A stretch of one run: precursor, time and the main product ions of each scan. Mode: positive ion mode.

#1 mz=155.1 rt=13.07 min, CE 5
strong (>30%): 142.1 155.1 84.0

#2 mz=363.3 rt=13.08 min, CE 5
strong (>30%): 363.3 282.1 308.1
medium (5-30%): 195.1 133.1 204.0 95.1 134.0 200.1 323.1 325.6 251.0 297.1 363.4 257.2 295.0 89.8

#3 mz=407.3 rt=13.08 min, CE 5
strong (>30%): 142.0 279.0 89.1 407.3 79.9 329.4 324.2 359.6 313.5 273.9 60.2 196.5 221.8 374.2 108.9 182.0 299.4 380.7 385.9 101.3 213.7 287.1 314.1 121.8 56.5 308.7 395.5 80.9 156.6 255.4 278.6 52.6 82.8 99.5 156.8 206.3

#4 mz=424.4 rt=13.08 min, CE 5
strong (>30%): 408.3 407.3 382.2 285.8 242.9 177.8 241.1 300.9
medium (5-30%): 94.6 89.1 208.8 419.4 223.1 85.1 239.1 389.3 241.2 306.0 268.5 317.4 86.8 352.5 318.9 387.5 250.5 364.0 110.9 142.0 195.0 325.2 309.0

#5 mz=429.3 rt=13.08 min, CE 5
strong (>30%): 429.3
medium (5-30%): 364.7 137.1 240.9 388.3 336.5 347.6 317.0 403.0 412.2 341.0 283.9

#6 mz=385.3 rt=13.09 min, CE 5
strong (>30%): 385.3
medium (5-30%): 290.9 385.3 320.2 227.4 119.4 236.1 367.3 79.7 225.0 187.1 231.4 254.4 385.7

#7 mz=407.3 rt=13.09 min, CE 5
strong (>30%): 407.3 407.2 257.2 257.0 324.9
medium (5-30%): 386.1 169.6 359.4 389.4 81.6 407.4 177.1 239.1

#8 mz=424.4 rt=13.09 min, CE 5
strong (>30%): 424.4 407.3 239.1 408.5 401.0 113.1 407.3
medium (5-30%): 119.4 233.2 131.1 195.1 406.3 177.1 188.0 381.2 343.6 151.0 222.1 247.2 364.8 381.3

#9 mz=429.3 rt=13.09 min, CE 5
strong (>30%): 429.3
medium (5-30%): 286.7 429.1 429.2 239.0 268.6 297.2 341.0 134.3 373.2 321.1 429.4 429.5 387.3 410.4
weak (<5%): 376.6 239.6 355.1 352.6 357.3

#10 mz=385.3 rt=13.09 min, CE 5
strong (>30%): 385.3
medium (5-30%): 286.9 365.3 182.3 282.4 340.2 152.4 272.0 385.5 385.2 324.9
weak (<5%): 303.0

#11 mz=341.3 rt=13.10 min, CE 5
strong (>30%): 341.3
medium (5-30%): 182.5 341.4 337.7 179.4 54.1 84.0 221.2 74.6 87.7 282.8 287.2 74.9 226.4 289.5 301.6 323.3 80.0 119.6 97.0 65.7 219.1 316.4 142.4 290.6 226.7 280.0 330.3 73.0
weak (<5%): 58.6 60.6 122.7 331.7 256.8 212.8 202.2

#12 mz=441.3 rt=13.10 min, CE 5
strong (>30%): 441.3 306.5 345.2 418.3 110.3 330.8 67.1
medium (5-30%): 249.5 422.0 382.1 110.0 305.8 339.2 223.3 352.4 243.3 318.2 379.4 194.1 288.4 396.1 397.5 427.3 220.9 232.3 441.2 441.3 441.3 441.4

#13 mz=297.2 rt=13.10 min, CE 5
strong (>30%): 297.2
medium (5-30%): 283.0 75.9 245.2 251.0 297.0 297.2 282.1 131.1 297.0 140.1
weak (<5%): 151.9 264.9 279.2 243.1

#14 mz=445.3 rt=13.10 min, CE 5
strong (>30%): 445.3
medium (5-30%): 193.1 282.2 303.0 319.1

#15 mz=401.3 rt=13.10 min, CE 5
strong (>30%): 401.3
medium (5-30%): 401.3 287.1 67.1 163.1 182.0 113.2

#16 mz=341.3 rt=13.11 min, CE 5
strong (>30%): 341.3
weak (<5%): 230.1 230.9 74.2 228.1 341.6 259.1 301.9 341.1 153.6 313.2 341.4 216.8 266.3

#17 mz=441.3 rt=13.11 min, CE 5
strong (>30%): 441.3 441.4
medium (5-30%): 341.0 91.0 289.7 341.0 209.1 373.1

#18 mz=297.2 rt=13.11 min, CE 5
strong (>30%): 297.2 297.2 297.2 169.2 196.3 213.1 297.2 255.2 173.1 100.2 149.0 170.9
medium (5-30%): 69.1 280.8

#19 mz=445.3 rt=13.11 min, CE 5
strong (>30%): 445.3
medium (5-30%): 445.1 342.0 74.1 301.9 413.3 412.3 343.0

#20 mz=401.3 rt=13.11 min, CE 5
strong (>30%): 401.3
medium (5-30%): 380.9 375.2 361.2 288.0 198.2 343.8 228.0 235.7 345.1 302.7 283.3 339.8 401.2 86.4 289.1

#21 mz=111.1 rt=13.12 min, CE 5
strong (>30%): 111.1 64.4 101.1 60.0 50.6 111.1 84.7 100.9 58.3
medium (5-30%): 54.5 73.8 63.1 98.0 111.1 85.9 84.3 111.2 58.9 62.5 89.3 92.0 70.7 83.8 72.4 79.2 57.4 90.9 87.0 83.0 70.1 99.0 54.0 61.9

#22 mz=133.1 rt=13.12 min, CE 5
strong (>30%): 133.1 91.5
medium (5-30%): 88.5 95.1 92.0

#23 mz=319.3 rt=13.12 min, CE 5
strong (>30%): 151.1 125.0 71.6 257.2 278.1 319.3 108.1
medium (5-30%): 102.3 277.2 283.1 66.6 285.5 279.1 81.1 200.2 278.3

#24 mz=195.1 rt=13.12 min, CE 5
strong (>30%): 113.1 112.1 181.1 141.0 195.1 92.4 98.4

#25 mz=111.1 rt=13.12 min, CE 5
strong (>30%): 111.1 83.1
medium (5-30%): 72.1 111.1

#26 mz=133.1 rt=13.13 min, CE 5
strong (>30%): 95.1 83.0 118.5 133.1 133.1

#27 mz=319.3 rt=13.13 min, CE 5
strong (>30%): 319.3 133.1
medium (5-30%): 277.2 286.2 208.4 152.1 245.2 235.1 265.9 319.6 213.6

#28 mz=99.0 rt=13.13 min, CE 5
strong (>30%): 51.4 93.7 95.0 74.0 70.3 78.2 58.7 91.9 64.7 98.9 74.0 79.1 79.1 52.2 53.0 73.4 54.8
medium (5-30%): 51.1

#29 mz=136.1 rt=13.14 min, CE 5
strong (>30%): 99.0
medium (5-30%): 98.0 97.1 109.0 136.1 122.2 121.1 91.0 117.0

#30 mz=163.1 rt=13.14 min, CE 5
strong (>30%): 156.8 122.1 163.1 163.1 99.0 113.1 123.1

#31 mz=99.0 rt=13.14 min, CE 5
strong (>30%): 99.0

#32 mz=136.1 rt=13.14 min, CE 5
strong (>30%): 99.0 136.1
medium (5-30%): 100.0 71.0 84.1 66.7 120.8

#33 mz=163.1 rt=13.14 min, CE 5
strong (>30%): 163.1 97.9
medium (5-30%): 58.4 123.1 76.6 163.1 95.1 163.1 81.0

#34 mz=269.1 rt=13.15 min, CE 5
strong (>30%): 269.1
medium (5-30%): 213.0 63.9 104.1 194.2 250.7 240.1 217.1 137.8 142.2 68.7 166.9 241.1 135.9 269.2 81.1 242.5 62.8 70.0 128.3 173.1 94.2 268.9 226.9 65.7 241.1 226.0 129.8 167.4 202.5 117.3 163.8 187.1 87.8 246.0 269.2

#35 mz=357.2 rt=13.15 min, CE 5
strong (>30%): 357.2 155.0 304.7 146.6 245.8 220.0 275.4
medium (5-30%): 227.1 350.2 325.2 269.0 177.1 64.8 343.9 94.0 357.2

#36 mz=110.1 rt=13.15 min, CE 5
strong (>30%): 110.1
medium (5-30%): 109.1

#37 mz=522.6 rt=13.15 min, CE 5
strong (>30%): 522.6 522.6 389.6 497.3 275.1
medium (5-30%): 227.2 242.7 512.9 466.1 509.4 390.3 522.4 482.3 89.1 291.6 120.1 420.4 522.4 522.5 385.3 489.4 499.3 390.3

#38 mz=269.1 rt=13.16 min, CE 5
strong (>30%): 269.1
medium (5-30%): 188.1 188.1 227.1 224.2 227.1 225.0 241.1 172.7 117.1

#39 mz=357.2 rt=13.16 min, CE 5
strong (>30%): 268.0 357.2 333.0 298.9 357.2 202.2 248.4 259.1 109.3
medium (5-30%): 126.8

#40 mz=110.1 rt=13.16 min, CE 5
strong (>30%): 110.1 70.1
medium (5-30%): 110.1 106.0 70.0

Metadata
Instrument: Waters SYNAPT G2-S
